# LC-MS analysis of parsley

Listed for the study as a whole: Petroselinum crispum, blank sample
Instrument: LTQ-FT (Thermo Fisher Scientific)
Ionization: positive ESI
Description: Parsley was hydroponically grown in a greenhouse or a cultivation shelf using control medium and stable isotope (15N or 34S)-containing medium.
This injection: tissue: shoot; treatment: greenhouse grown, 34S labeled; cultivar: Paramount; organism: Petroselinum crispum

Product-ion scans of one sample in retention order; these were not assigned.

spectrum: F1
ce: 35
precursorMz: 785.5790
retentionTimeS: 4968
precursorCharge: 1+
peaks:
- [604.1901, 50]
- [605.3125, 159]
- [622.5467, 315]
- [623.4844, 999]
- [767.3468, 46]

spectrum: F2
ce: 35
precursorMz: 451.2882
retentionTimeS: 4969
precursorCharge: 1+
peaks:
- [241.2716, 300]
- [281.0929, 273]
- [282.8154, 162]
- [345.2744, 328]
- [363.4370, 225]
- [377.1513, 176]
- [393.1053, 457]
- [405.3115, 160]
- [433.2963, 999]
- [434.0716, 930]

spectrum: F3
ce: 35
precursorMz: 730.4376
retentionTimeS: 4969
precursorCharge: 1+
peaks:
- [461.3115, 164]
- [483.7355, 151]
- [497.4065, 424]
- [515.4101, 999]
- [533.4085, 654]
- [669.5836, 170]
- [676.9698, 195]
- [694.1379, 196]
- [694.9227, 228]
- [712.1113, 546]

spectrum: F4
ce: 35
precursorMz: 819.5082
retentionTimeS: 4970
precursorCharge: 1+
peaks:
- [313.3795, 373]
- [335.3015, 179]
- [541.1644, 307]
- [563.4692, 101]
- [573.5735, 262]
- [591.4269, 999]
- [747.3242, 155]
- [765.4122, 113]
- [783.4559, 94]
- [801.3802, 358]

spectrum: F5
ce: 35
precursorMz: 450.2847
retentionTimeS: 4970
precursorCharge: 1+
peaks:
- [293.3630, 118]
- [311.3123, 67]
- [361.4204, 71]
- [363.0836, 70]
- [391.3038, 105]
- [406.2752, 90]
- [419.2861, 74]
- [433.0403, 421]
- [433.9409, 999]
- [443.0611, 70]

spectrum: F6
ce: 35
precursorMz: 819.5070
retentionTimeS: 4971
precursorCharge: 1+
peaks:
- [261.2323, 111]
- [313.2812, 318]
- [335.3036, 146]
- [541.2986, 194]
- [563.5352, 114]
- [573.4710, 306]
- [591.3307, 999]
- [765.2292, 110]
- [783.4414, 106]
- [801.3683, 442]

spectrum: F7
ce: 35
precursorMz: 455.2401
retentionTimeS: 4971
peaks:
- [291.1872, 999]
- [437.2345, 20]

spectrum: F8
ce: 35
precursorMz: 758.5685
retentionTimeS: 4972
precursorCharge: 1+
peaks:
- [502.4675, 614]
- [515.3518, 661]
- [539.3378, 695]
- [573.4440, 248]
- [614.2247, 243]
- [618.0096, 784]
- [671.3508, 999]
- [733.1501, 455]
- [739.9036, 400]
- [751.3380, 230]

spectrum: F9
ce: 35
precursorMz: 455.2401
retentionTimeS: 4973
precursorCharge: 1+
peaks:
- [291.2747, 999]

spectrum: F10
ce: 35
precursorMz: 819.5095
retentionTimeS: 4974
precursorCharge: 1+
peaks:
- [313.2986, 311]
- [317.3155, 83]
- [335.4064, 223]
- [541.2858, 362]
- [563.3205, 126]
- [573.4355, 407]
- [591.3826, 999]
- [747.4080, 177]
- [783.4369, 174]
- [801.3723, 673]

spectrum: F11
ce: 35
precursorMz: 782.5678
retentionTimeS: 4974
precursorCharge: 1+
peaks:
- [285.9153, 107]
- [495.3525, 81]
- [502.3917, 999]
- [520.3384, 605]
- [525.6051, 95]
- [599.4344, 341]
- [620.5856, 78]
- [699.4315, 78]
- [723.3937, 82]
- [763.6111, 75]

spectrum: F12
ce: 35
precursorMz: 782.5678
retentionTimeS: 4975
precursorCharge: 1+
peaks:
- [443.6960, 41]
- [502.4259, 999]
- [503.3961, 295]
- [520.4920, 723]
- [521.3126, 191]
- [581.4462, 44]
- [599.4409, 77]
- [600.2075, 130]
- [653.5737, 62]
- [765.6450, 41]

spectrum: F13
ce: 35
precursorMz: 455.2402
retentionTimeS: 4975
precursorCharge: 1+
peaks:
- [291.1410, 999]

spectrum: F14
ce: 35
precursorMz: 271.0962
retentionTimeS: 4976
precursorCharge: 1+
peaks:
- [202.9795, 999]

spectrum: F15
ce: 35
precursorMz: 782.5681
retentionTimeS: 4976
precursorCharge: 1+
peaks:
- [443.5275, 28]
- [446.2897, 26]
- [502.4587, 999]
- [520.6165, 339]
- [589.3841, 46]
- [599.2307, 79]
- [709.5160, 37]
- [731.6059, 43]

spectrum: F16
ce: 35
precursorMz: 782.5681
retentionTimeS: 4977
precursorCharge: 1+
peaks:
- [371.0997, 27]
- [443.3040, 44]
- [447.3336, 49]
- [502.3962, 999]
- [503.3594, 305]
- [520.3643, 580]
- [521.4439, 113]
- [599.5575, 91]
- [620.2314, 35]
- [773.6531, 86]

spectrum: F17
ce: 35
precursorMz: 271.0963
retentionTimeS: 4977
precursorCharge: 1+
peaks:
- [203.0239, 999]
- [253.2252, 20]

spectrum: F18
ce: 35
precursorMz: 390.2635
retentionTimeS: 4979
peaks:
- [189.0284, 193]
- [283.2461, 209]
- [291.1154, 337]
- [302.3118, 225]
- [308.1965, 195]
- [313.9894, 276]
- [327.0780, 250]
- [331.4024, 166]
- [345.0175, 169]
- [372.4007, 999]

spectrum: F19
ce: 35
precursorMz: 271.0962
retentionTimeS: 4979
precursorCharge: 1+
peaks:
- [202.9469, 999]

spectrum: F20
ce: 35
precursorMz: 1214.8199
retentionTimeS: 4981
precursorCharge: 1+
peaks:
- [626.7736, 226]
- [756.5837, 113]
- [842.6285, 259]
- [872.7036, 259]
- [879.6116, 155]
- [1080.5547, 999]
- [1085.3079, 249]
- [1106.4333, 320]
- [1196.6722, 136]

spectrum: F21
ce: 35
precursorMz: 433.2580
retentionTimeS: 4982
peaks:
- [135.0977, 21]
- [146.9675, 123]
- [151.0448, 23]
- [165.0333, 37]
- [215.2160, 245]
- [233.2257, 283]
- [251.1345, 999]
- [269.1046, 365]
- [414.3750, 21]
- [415.1927, 223]

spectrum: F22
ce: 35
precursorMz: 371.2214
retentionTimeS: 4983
peaks:
- [149.0572, 117]
- [189.0605, 112]
- [279.3067, 140]
- [310.3239, 141]
- [314.0745, 141]
- [327.2657, 226]
- [334.2310, 112]
- [352.4057, 542]
- [353.4354, 999]
- [354.9884, 800]

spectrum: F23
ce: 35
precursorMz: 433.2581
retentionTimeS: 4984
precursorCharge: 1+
peaks:
- [135.0801, 29]
- [147.0918, 66]
- [149.0839, 27]
- [155.1050, 31]
- [165.0679, 21]
- [215.1524, 248]
- [233.1880, 260]
- [251.1310, 999]
- [269.1520, 258]
- [415.2238, 168]

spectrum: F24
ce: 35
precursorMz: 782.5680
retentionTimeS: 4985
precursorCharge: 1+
peaks:
- [390.2441, 22]
- [502.8060, 21]
- [503.5426, 42]
- [604.4620, 245]
- [622.3644, 999]

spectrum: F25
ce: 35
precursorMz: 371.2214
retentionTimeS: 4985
peaks:
- [148.9501, 224]
- [164.0801, 132]
- [191.1197, 100]
- [206.2466, 246]
- [304.8993, 102]
- [310.6874, 175]
- [339.2407, 100]
- [352.3606, 527]
- [353.2613, 999]
- [355.0594, 558]

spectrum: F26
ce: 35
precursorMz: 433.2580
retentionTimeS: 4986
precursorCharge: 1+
peaks:
- [146.9913, 90]
- [151.1839, 22]
- [155.0777, 31]
- [164.9575, 26]
- [168.9791, 24]
- [215.2554, 216]
- [233.1110, 281]
- [251.2064, 999]
- [269.0665, 311]
- [415.2376, 190]

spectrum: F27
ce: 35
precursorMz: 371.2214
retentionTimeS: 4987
peaks:
- [177.0434, 312]
- [271.1702, 193]
- [283.0260, 278]
- [294.2800, 210]
- [313.2364, 293]
- [325.3641, 394]
- [335.1471, 190]
- [352.3201, 637]
- [353.3115, 999]
- [355.2213, 252]

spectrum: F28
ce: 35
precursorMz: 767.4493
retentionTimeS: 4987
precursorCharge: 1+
peaks:
- [341.1905, 556]
- [395.3595, 999]
- [463.3481, 682]
- [479.3488, 760]
- [503.1688, 626]
- [554.2747, 686]
- [563.3527, 787]
- [599.6269, 751]
- [669.2664, 910]
- [749.4304, 978]

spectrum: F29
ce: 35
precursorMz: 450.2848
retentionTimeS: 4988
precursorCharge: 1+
peaks:
- [251.1101, 76]
- [269.1750, 23]
- [376.6673, 20]
- [432.8972, 999]

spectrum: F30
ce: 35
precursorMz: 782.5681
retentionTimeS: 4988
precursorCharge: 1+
peaks:
- [393.3813, 29]
- [409.1683, 37]
- [503.3699, 33]
- [522.5148, 34]
- [598.1283, 25]
- [601.5179, 22]
- [604.4554, 200]
- [622.3646, 999]
- [748.4319, 27]
- [766.4000, 35]

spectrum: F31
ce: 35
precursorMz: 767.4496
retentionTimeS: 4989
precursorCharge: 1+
peaks:
- [324.2985, 445]
- [335.3947, 510]
- [395.2151, 523]
- [403.0760, 662]
- [549.1201, 575]
- [573.6265, 503]
- [633.1594, 476]
- [723.1044, 438]
- [731.4288, 417]
- [749.4039, 999]

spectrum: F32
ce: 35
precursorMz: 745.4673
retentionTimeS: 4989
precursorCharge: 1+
peaks:
- [298.1427, 381]
- [488.1765, 495]
- [524.3303, 421]
- [545.5987, 448]
- [579.6390, 481]
- [653.2044, 495]
- [697.5975, 421]
- [704.1165, 387]
- [713.4966, 442]
- [727.8362, 999]

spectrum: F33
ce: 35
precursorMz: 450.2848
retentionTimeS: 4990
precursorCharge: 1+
peaks:
- [251.2161, 69]
- [268.9945, 43]
- [432.9777, 999]

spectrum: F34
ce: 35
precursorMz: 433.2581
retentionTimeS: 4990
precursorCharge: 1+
peaks:
- [147.0970, 97]
- [215.1652, 208]
- [216.1536, 221]
- [233.2729, 230]
- [234.2701, 235]
- [251.1566, 691]
- [252.2251, 999]
- [269.1560, 223]
- [270.1303, 329]
- [416.2133, 228]

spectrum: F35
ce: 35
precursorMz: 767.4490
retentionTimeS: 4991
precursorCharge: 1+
peaks:
- [351.4042, 244]
- [397.2186, 211]
- [427.1555, 281]
- [465.4467, 276]
- [587.6290, 227]
- [675.1722, 312]
- [705.4153, 229]
- [745.6342, 704]
- [749.2695, 999]
- [750.3975, 267]

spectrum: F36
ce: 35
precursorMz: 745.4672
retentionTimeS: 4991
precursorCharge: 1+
peaks:
- [343.3625, 149]
- [371.3018, 138]
- [545.4763, 135]
- [552.6785, 125]
- [604.5026, 195]
- [683.3727, 184]
- [687.4009, 184]
- [713.6286, 175]
- [717.5577, 127]
- [727.5338, 999]

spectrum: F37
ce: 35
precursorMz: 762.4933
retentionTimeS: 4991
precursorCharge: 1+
peaks:
- [453.3152, 431]
- [488.2219, 374]
- [497.7532, 721]
- [537.4347, 442]
- [550.3213, 527]
- [717.5540, 499]
- [718.4487, 999]
- [726.6733, 346]
- [744.5939, 638]
- [745.3171, 624]

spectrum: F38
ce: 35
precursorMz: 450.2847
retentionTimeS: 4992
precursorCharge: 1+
peaks:
- [251.1281, 59]
- [269.1549, 61]
- [280.9143, 23]
- [391.7735, 42]
- [392.4731, 24]
- [432.3178, 180]
- [433.0063, 999]

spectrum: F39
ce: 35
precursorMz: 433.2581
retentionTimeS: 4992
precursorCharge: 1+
peaks:
- [146.9721, 70]
- [216.2340, 203]
- [233.1712, 136]
- [234.2012, 262]
- [251.1270, 527]
- [252.2222, 999]
- [269.0356, 169]
- [270.1519, 300]
- [351.2026, 184]
- [416.2833, 252]

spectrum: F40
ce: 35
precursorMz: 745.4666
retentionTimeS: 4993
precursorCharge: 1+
peaks:
- [456.2636, 159]
- [526.1074, 202]
- [531.5747, 256]
- [570.4496, 181]
- [599.6552, 284]
- [621.6098, 423]
- [685.4858, 315]
- [701.1246, 184]
- [713.3336, 217]
- [727.4944, 999]

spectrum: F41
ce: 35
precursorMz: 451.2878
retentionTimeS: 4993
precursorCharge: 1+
peaks:
- [232.2084, 46]
- [252.1911, 53]
- [268.9281, 136]
- [270.0874, 72]
- [351.0013, 39]
- [389.4423, 57]
- [393.3341, 80]
- [407.3706, 46]
- [433.2687, 563]
- [434.0320, 999]

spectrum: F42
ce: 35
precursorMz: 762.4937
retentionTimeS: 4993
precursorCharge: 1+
peaks:
- [301.1055, 616]
- [354.7198, 712]
- [390.3975, 698]
- [396.2307, 970]
- [453.3187, 713]
- [454.1941, 698]
- [473.2406, 643]
- [550.4788, 875]
- [726.4952, 701]
- [730.5170, 999]

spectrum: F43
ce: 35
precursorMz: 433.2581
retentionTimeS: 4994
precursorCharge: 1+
peaks:
- [215.0520, 152]
- [216.0679, 234]
- [233.0845, 138]
- [234.1262, 305]
- [251.1582, 664]
- [252.1226, 999]
- [268.9559, 260]
- [270.0224, 376]
- [351.1225, 210]
- [416.2153, 274]

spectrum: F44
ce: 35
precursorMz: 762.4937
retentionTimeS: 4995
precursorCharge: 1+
peaks:
- [254.9658, 511]
- [408.2001, 469]
- [453.1965, 714]
- [455.1387, 855]
- [459.2380, 500]
- [518.2447, 522]
- [550.3566, 973]
- [684.5425, 621]
- [727.1986, 512]
- [744.7699, 999]

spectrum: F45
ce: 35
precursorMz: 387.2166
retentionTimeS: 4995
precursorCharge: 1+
peaks:
- [149.0862, 78]
- [248.3021, 25]
- [309.1317, 31]
- [326.3815, 999]
- [341.2343, 78]
- [357.3486, 92]
- [359.1097, 24]
- [368.3638, 303]
- [369.2927, 301]
- [370.1220, 27]

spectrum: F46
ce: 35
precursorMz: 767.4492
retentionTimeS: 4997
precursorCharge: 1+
peaks:
- [393.4180, 614]
- [435.1412, 662]
- [459.2849, 642]
- [461.9666, 953]
- [596.8068, 999]
- [603.4025, 513]
- [627.6102, 583]
- [680.6055, 537]
- [722.2864, 490]
- [750.3549, 663]

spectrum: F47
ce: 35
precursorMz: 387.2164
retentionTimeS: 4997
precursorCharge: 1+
peaks:
- [297.3146, 63]
- [326.3315, 518]
- [340.3442, 999]

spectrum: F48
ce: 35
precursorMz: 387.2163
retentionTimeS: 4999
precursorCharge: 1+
peaks:
- [164.9066, 44]
- [189.2404, 39]
- [296.2136, 171]
- [296.8143, 40]
- [314.3906, 999]
- [318.3083, 69]
- [355.2937, 38]
- [368.3718, 625]
- [369.3906, 356]
- [371.0125, 154]

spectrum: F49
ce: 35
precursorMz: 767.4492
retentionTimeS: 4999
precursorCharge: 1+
peaks:
- [395.1617, 670]
- [454.0023, 282]
- [488.5793, 410]
- [607.3899, 310]
- [627.6700, 314]
- [706.1400, 644]
- [707.7587, 279]
- [722.2208, 382]
- [724.6008, 270]
- [750.4599, 999]

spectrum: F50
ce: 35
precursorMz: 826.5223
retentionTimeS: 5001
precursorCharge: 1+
peaks:
- [261.2584, 332]
- [465.3876, 398]
- [570.2507, 347]
- [662.7716, 353]
- [664.3930, 433]
- [764.4162, 683]
- [766.1369, 999]
- [790.8123, 330]
- [808.2559, 513]
- [810.2031, 353]

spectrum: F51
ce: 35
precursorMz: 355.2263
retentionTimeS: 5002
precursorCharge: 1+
peaks:
- [149.0843, 999]
- [191.1767, 102]
- [205.0922, 61]
- [231.1557, 24]
- [255.1674, 38]
- [257.1384, 329]
- [271.1773, 26]
- [281.2294, 24]
- [299.2235, 38]
- [337.2224, 336]

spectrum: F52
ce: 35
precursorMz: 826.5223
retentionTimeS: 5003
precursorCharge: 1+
peaks:
- [524.2333, 336]
- [544.1985, 300]
- [582.5157, 704]
- [632.3365, 182]
- [664.4654, 270]
- [665.3701, 533]
- [688.2859, 204]
- [694.0933, 259]
- [773.5807, 180]
- [808.3694, 999]

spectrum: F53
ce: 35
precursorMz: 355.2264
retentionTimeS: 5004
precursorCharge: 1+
peaks:
- [149.1061, 999]
- [191.0792, 110]
- [205.0681, 51]
- [231.1581, 36]
- [255.2699, 38]
- [257.1254, 306]
- [281.2431, 30]
- [295.1934, 25]
- [299.1671, 44]
- [337.2800, 319]

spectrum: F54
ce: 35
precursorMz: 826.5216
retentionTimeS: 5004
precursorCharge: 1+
peaks:
- [392.4168, 476]
- [415.1739, 348]
- [482.5453, 601]
- [506.2847, 999]
- [524.4169, 425]
- [545.9230, 400]
- [655.3865, 424]
- [662.6818, 470]
- [664.5257, 964]
- [818.0226, 545]

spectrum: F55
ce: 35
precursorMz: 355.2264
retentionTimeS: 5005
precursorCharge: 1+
peaks:
- [148.9998, 999]
- [191.1211, 119]
- [205.0344, 58]
- [217.1587, 28]
- [231.1671, 38]
- [255.1674, 38]
- [257.1334, 351]
- [281.1613, 27]
- [299.1965, 45]
- [337.2119, 374]

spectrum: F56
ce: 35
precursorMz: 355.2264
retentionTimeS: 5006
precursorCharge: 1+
peaks:
- [149.0088, 665]
- [150.0735, 512]
- [191.1115, 141]
- [192.1393, 170]
- [206.2157, 76]
- [257.1333, 360]
- [258.2155, 753]
- [282.1396, 65]
- [300.1615, 95]
- [338.3253, 999]

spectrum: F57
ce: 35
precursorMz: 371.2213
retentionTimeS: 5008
peaks:
- [165.0675, 428]
- [191.1767, 113]
- [205.0410, 111]
- [221.2163, 312]
- [231.1484, 116]
- [255.0799, 105]
- [271.1787, 162]
- [283.2196, 112]
- [335.0058, 134]
- [353.1936, 999]

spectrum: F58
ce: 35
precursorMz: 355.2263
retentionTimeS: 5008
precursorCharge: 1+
peaks:
- [149.0656, 813]
- [149.9962, 497]
- [191.1566, 215]
- [192.2077, 165]
- [205.0424, 129]
- [206.1619, 85]
- [256.2178, 78]
- [258.2723, 802]
- [300.2820, 93]
- [338.3462, 999]

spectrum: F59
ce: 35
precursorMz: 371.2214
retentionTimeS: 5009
peaks:
- [132.9758, 136]
- [149.1474, 100]
- [165.0086, 197]
- [191.1049, 104]
- [231.1156, 135]
- [271.1322, 110]
- [297.1618, 133]
- [311.3788, 108]
- [353.2856, 999]
- [355.2216, 194]

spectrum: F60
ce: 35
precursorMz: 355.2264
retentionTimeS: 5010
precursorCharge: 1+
peaks:
- [148.9899, 700]
- [150.0685, 499]
- [191.1860, 118]
- [192.1302, 119]
- [206.1741, 78]
- [256.0229, 104]
- [257.0637, 265]
- [258.2494, 872]
- [282.1299, 76]
- [338.3125, 999]

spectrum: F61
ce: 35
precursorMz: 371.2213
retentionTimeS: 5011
peaks:
- [149.1485, 213]
- [165.0215, 322]
- [176.8923, 160]
- [191.0500, 127]
- [205.0579, 130]
- [243.0350, 148]
- [245.0736, 161]
- [257.1946, 187]
- [296.7021, 139]
- [353.2400, 999]

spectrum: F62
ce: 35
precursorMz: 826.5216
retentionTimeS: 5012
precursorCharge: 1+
peaks:
- [313.1655, 275]
- [446.5399, 422]
- [449.2742, 246]
- [454.9290, 436]
- [503.6541, 999]
- [514.5236, 386]
- [580.9490, 449]
- [725.3392, 344]
- [749.3217, 250]
- [753.2114, 280]

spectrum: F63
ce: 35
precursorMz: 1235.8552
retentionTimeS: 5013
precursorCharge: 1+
peaks:
- [527.0573, 304]
- [744.3501, 483]
- [1033.5721, 344]
- [1112.8347, 999]

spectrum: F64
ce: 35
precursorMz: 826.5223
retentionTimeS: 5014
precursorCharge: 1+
peaks:
- [436.5284, 411]
- [453.1964, 367]
- [460.9677, 650]
- [549.5116, 479]
- [553.5516, 361]
- [609.5343, 377]
- [611.0602, 999]
- [663.1861, 954]
- [740.9270, 352]
- [809.2763, 363]

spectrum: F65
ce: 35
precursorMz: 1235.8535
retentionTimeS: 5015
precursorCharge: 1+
peaks:
- [784.4851, 355]
- [1145.4009, 999]
- [1186.2990, 392]
- [1207.6053, 596]

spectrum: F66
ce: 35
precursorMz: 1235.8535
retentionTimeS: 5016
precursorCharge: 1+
peaks:
- [646.1902, 984]
- [902.0784, 999]
- [950.2073, 407]
- [980.4630, 236]
- [1021.6298, 978]
- [1175.0388, 921]

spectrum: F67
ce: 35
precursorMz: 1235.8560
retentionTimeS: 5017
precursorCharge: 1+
peaks:
- [455.5551, 972]
- [516.6869, 999]
- [727.9765, 278]
- [862.4218, 381]

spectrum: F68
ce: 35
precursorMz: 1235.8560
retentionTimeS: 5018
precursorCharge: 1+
peaks:
- [498.9473, 602]
- [529.3083, 999]
- [585.3345, 697]
- [759.2430, 410]
- [904.6848, 574]
- [1191.2258, 779]

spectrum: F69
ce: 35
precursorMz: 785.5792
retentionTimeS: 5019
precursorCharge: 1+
peaks:
- [439.3545, 74]
- [505.6876, 101]
- [521.6106, 158]
- [591.2977, 78]
- [597.0369, 111]
- [613.4971, 66]
- [615.3830, 97]
- [622.3110, 97]
- [623.4211, 999]
- [711.4393, 84]

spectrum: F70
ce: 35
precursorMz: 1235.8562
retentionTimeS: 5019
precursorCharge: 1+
peaks:
- [1036.0753, 666]
- [1102.6064, 158]
- [1218.5312, 999]
- [1219.4539, 559]

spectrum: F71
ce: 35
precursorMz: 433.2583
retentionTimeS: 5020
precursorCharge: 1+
peaks:
- [233.2624, 683]
- [251.1338, 940]
- [269.1693, 631]
- [271.0151, 999]
- [302.1544, 118]
- [387.2749, 239]
- [389.3781, 142]
- [402.9933, 218]
- [414.9205, 925]
- [417.9765, 230]

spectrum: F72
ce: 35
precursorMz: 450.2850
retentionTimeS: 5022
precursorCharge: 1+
peaks:
- [156.0307, 81]
- [307.2843, 130]
- [359.0452, 87]
- [393.3243, 254]
- [405.2295, 103]
- [406.3041, 110]
- [408.1830, 135]
- [409.2363, 75]
- [414.7575, 93]
- [432.7069, 999]

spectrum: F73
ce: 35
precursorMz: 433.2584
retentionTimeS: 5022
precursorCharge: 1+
peaks:
- [191.0709, 193]
- [232.9384, 124]
- [269.1190, 579]
- [271.1606, 687]
- [341.1079, 147]
- [365.9227, 185]
- [372.7996, 209]
- [397.1803, 136]
- [403.0355, 268]
- [415.0918, 999]

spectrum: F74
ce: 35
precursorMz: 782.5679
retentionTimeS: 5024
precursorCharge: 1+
peaks:
- [443.5128, 45]
- [502.4659, 999]
- [520.4255, 395]
- [599.6083, 57]
- [653.7325, 111]
- [696.2966, 39]
- [720.8240, 30]
- [721.5040, 30]
- [722.4993, 159]
- [745.5727, 42]

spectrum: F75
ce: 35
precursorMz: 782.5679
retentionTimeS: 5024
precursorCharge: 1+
peaks:
- [375.1428, 65]
- [475.4279, 65]
- [502.4451, 999]
- [503.5524, 164]
- [520.2802, 815]
- [521.4462, 62]
- [599.6022, 30]
- [600.3779, 61]
- [653.6279, 34]
- [739.3300, 37]

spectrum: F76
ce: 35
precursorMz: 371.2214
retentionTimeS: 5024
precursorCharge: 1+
peaks:
- [176.9763, 247]
- [189.1450, 177]
- [246.0839, 244]
- [267.1913, 179]
- [286.3113, 285]
- [309.2114, 191]
- [312.2370, 604]
- [331.3766, 255]
- [337.3893, 434]
- [355.4201, 999]

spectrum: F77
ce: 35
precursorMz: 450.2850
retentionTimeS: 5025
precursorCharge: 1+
peaks:
- [254.8079, 233]
- [303.3630, 123]
- [315.9281, 418]
- [322.7088, 181]
- [332.8436, 132]
- [336.1955, 246]
- [414.4736, 222]
- [432.3239, 999]
- [432.9948, 516]
- [435.1621, 216]

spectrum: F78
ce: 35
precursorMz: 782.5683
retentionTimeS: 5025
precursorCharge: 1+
peaks:
- [221.2354, 45]
- [325.2569, 30]
- [394.6658, 50]
- [436.4651, 33]
- [446.2319, 73]
- [502.5142, 999]
- [513.3802, 35]
- [520.4587, 574]
- [599.2722, 122]
- [722.1566, 40]

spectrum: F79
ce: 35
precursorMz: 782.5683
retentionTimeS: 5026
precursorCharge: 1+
peaks:
- [446.3275, 66]
- [477.1724, 53]
- [502.3652, 999]
- [520.3549, 839]
- [521.3733, 171]
- [599.5266, 241]
- [600.8088, 89]
- [637.4028, 46]
- [651.7619, 74]
- [653.5781, 43]

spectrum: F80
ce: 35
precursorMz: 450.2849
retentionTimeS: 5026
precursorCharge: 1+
peaks:
- [251.2783, 147]
- [259.3083, 401]
- [268.0630, 544]
- [314.3670, 200]
- [364.4023, 364]
- [371.3403, 179]
- [418.1443, 224]
- [431.4625, 440]
- [432.1948, 999]
- [432.9378, 617]

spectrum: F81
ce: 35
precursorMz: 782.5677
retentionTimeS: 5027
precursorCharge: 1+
peaks:
- [255.2280, 24]
- [502.3807, 999]
- [520.4750, 482]
- [599.6097, 89]
- [607.3883, 62]
- [721.7444, 28]
- [746.3140, 22]
- [764.5030, 27]

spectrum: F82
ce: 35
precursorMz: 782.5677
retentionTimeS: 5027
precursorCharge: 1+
peaks:
- [389.1306, 32]
- [443.3048, 94]
- [502.5020, 999]
- [503.4382, 164]
- [520.3635, 747]
- [521.3087, 172]
- [573.4751, 31]
- [599.6055, 154]
- [600.6452, 43]
- [751.7502, 29]

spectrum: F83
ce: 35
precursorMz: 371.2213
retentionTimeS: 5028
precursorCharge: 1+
peaks:
- [151.0193, 73]
- [229.2566, 54]
- [255.1489, 51]
- [273.0736, 111]
- [312.3624, 122]
- [331.1496, 55]
- [337.3147, 104]
- [354.4113, 423]
- [355.2824, 999]
- [356.1773, 44]

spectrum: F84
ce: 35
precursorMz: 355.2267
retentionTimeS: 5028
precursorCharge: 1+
peaks:
- [149.0421, 505]
- [151.1026, 55]
- [191.0974, 106]
- [205.1669, 81]
- [254.9927, 64]
- [257.2473, 505]
- [266.9789, 65]
- [299.1569, 107]
- [313.0530, 104]
- [337.2107, 999]

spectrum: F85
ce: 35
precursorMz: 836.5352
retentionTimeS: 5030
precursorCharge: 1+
peaks:
- [313.3496, 999]
- [335.3560, 542]
- [541.4415, 331]
- [563.2386, 367]
- [573.4751, 935]
- [591.3889, 781]
- [765.3403, 190]
- [801.4977, 634]
- [818.6884, 468]
- [819.3141, 987]

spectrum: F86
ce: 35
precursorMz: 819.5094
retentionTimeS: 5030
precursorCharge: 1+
peaks:
- [313.2878, 354]
- [335.3221, 159]
- [541.2302, 335]
- [563.3339, 290]
- [573.4554, 255]
- [591.4041, 999]
- [593.3587, 88]
- [747.4180, 139]
- [765.3441, 134]
- [801.3602, 643]

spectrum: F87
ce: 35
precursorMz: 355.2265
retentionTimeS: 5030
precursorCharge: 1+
peaks:
- [148.9461, 348]
- [191.0572, 104]
- [205.1256, 123]
- [257.1461, 407]
- [267.0005, 79]
- [299.1882, 73]
- [326.3937, 999]
- [327.3560, 209]
- [331.3269, 79]
- [337.3306, 619]

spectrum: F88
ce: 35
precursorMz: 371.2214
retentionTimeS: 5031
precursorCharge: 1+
peaks:
- [151.0159, 152]
- [165.0946, 464]
- [177.0570, 125]
- [203.0362, 102]
- [205.2010, 173]
- [221.0672, 185]
- [231.1967, 269]
- [297.1609, 361]
- [335.1161, 121]
- [353.3242, 999]

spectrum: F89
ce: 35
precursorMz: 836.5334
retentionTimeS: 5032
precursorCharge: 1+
peaks:
- [313.2639, 683]
- [335.3285, 408]
- [541.2178, 365]
- [563.1819, 351]
- [573.4510, 703]
- [591.3420, 999]
- [783.1872, 218]
- [801.4274, 400]
- [818.6514, 197]
- [819.3717, 761]

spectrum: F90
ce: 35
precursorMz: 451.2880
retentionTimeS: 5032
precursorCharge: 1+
peaks:
- [311.3144, 53]
- [323.1858, 51]
- [335.2693, 45]
- [349.1746, 63]
- [353.1585, 45]
- [369.7833, 63]
- [389.4455, 47]
- [391.4834, 56]
- [393.2259, 41]
- [433.7355, 999]

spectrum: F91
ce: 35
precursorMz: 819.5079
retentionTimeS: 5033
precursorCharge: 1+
peaks:
- [313.2386, 274]
- [335.2935, 201]
- [541.1965, 224]
- [563.0997, 115]
- [573.4778, 300]
- [591.3220, 999]
- [747.5166, 132]
- [765.4435, 100]
- [783.4141, 100]
- [801.4317, 607]

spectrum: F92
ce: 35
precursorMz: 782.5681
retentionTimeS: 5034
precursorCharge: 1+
peaks:
- [387.7712, 80]
- [423.2852, 111]
- [502.6987, 170]
- [503.5087, 320]
- [520.2567, 131]
- [521.3941, 111]
- [522.5020, 105]
- [604.2357, 143]
- [622.3873, 999]
- [643.4304, 195]

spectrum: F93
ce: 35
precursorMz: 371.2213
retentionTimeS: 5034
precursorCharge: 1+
peaks:
- [133.0704, 107]
- [150.8666, 121]
- [165.0669, 501]
- [177.0893, 114]
- [205.1965, 101]
- [221.1506, 147]
- [231.0984, 329]
- [297.1457, 353]
- [335.1559, 103]
- [353.1151, 999]

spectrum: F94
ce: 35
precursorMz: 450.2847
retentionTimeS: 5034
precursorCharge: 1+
peaks:
- [249.0678, 161]
- [251.0751, 188]
- [269.9579, 155]
- [279.0582, 270]
- [283.1511, 207]
- [337.2770, 351]
- [351.0802, 188]
- [391.0613, 420]
- [393.4294, 289]
- [434.3153, 999]

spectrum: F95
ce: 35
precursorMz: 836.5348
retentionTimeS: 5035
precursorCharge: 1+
peaks:
- [261.2578, 106]
- [313.3227, 619]
- [335.3380, 559]
- [541.2866, 530]
- [563.2508, 382]
- [573.4747, 999]
- [591.3656, 899]
- [801.3902, 475]
- [818.7640, 322]
- [819.4094, 934]

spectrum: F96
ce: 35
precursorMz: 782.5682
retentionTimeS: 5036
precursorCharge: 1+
peaks:
- [323.1492, 98]
- [502.5237, 199]
- [503.6677, 198]
- [504.5340, 326]
- [520.2479, 255]
- [521.3179, 270]
- [522.6111, 209]
- [604.2818, 174]
- [622.3812, 999]
- [643.4404, 120]

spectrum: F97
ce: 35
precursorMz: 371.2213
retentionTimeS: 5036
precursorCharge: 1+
peaks:
- [133.0490, 85]
- [165.1335, 447]
- [202.9905, 105]
- [204.9763, 131]
- [221.1791, 175]
- [231.1826, 132]
- [297.1351, 275]
- [325.1617, 127]
- [343.1927, 88]
- [353.1470, 999]

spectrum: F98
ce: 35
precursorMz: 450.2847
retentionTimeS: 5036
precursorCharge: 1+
peaks:
- [252.1721, 199]
- [265.1885, 65]
- [273.1971, 46]
- [321.1802, 91]
- [347.6619, 52]
- [363.2323, 108]
- [393.2341, 120]
- [415.3807, 86]
- [433.3987, 571]
- [434.1318, 999]

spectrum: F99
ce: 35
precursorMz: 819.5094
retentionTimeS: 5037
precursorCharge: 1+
peaks:
- [261.2990, 129]
- [313.2996, 382]
- [335.3722, 152]
- [541.4542, 168]
- [563.3221, 149]
- [573.5400, 296]
- [591.3347, 999]
- [747.3857, 87]
- [783.5073, 95]
- [801.3871, 619]

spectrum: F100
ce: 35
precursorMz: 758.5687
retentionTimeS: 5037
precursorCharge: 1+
peaks:
- [283.1700, 289]
- [415.1853, 266]
- [478.3830, 375]
- [502.6031, 999]
- [557.4888, 257]
- [567.2880, 294]
- [604.0787, 490]
- [608.3040, 269]
- [684.4289, 267]
- [740.4976, 584]
